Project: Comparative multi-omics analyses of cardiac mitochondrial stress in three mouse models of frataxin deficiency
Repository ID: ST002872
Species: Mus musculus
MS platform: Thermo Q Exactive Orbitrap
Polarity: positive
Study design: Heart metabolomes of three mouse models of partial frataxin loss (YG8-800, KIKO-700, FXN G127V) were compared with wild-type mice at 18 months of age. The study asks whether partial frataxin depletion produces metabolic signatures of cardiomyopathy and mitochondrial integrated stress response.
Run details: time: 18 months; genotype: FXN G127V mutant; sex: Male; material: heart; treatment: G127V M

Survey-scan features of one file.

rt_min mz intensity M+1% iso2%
10.19 131.082 6.1e5 - -
10.19 383.147 3.9e5 22 -
10.21 252.078 1.0e6 8 -
10.26 178.059 8.1e5 - -
10.26 269.040 5.4e5 - -
10.26 124.087 3.6e5 - -
10.28 156.077 1.5e7 7 -
10.28 247.058 1.5e6 7 -
10.28 247.167 5.4e5 - -
10.30 169.986 3.0e5 - -
10.32 110.027 2.1e6 3 6
10.32 146.092 8.0e5 - -
10.32 398.033 4.1e5 - -
10.32 215.070 3.6e5 - -
10.34 248.113 2.2e7 11 1
10.34 122.081 5.3e6 - -
10.34 118.086 1.9e6 5 -
10.34 136.062 1.7e6 - -
10.34 773.078 4.0e5 - -
10.34 523.049 3.7e5 - -
10.38 126.016 1.5e6 - -
10.40 84.044 4.7e5 - -
10.42 122.081 4.7e6 - -
10.42 148.004 1.0e6 - -
10.42 230.044 4.8e5 - -
10.42 246.022 4.8e5 - -
10.42 391.284 4.4e5 - -
10.44 167.049 3.5e7 5 -
10.44 126.012 3.3e5 - -
10.44 80.964 3.3e5 - -
10.44 126.034 3.2e5 - -
10.44 126.006 3.0e5 - -
10.46 136.062 1.8e6 - -
10.46 129.021 4.9e5 - -
10.46 130.044 4.0e5 - -
10.46 768.122 3.5e5 41 -
10.48 108.011 1.9e6 - -
10.48 751.096 1.3e6 25 28
10.48 147.069 1.3e6 - -
10.48 81.045 1.3e6 - -
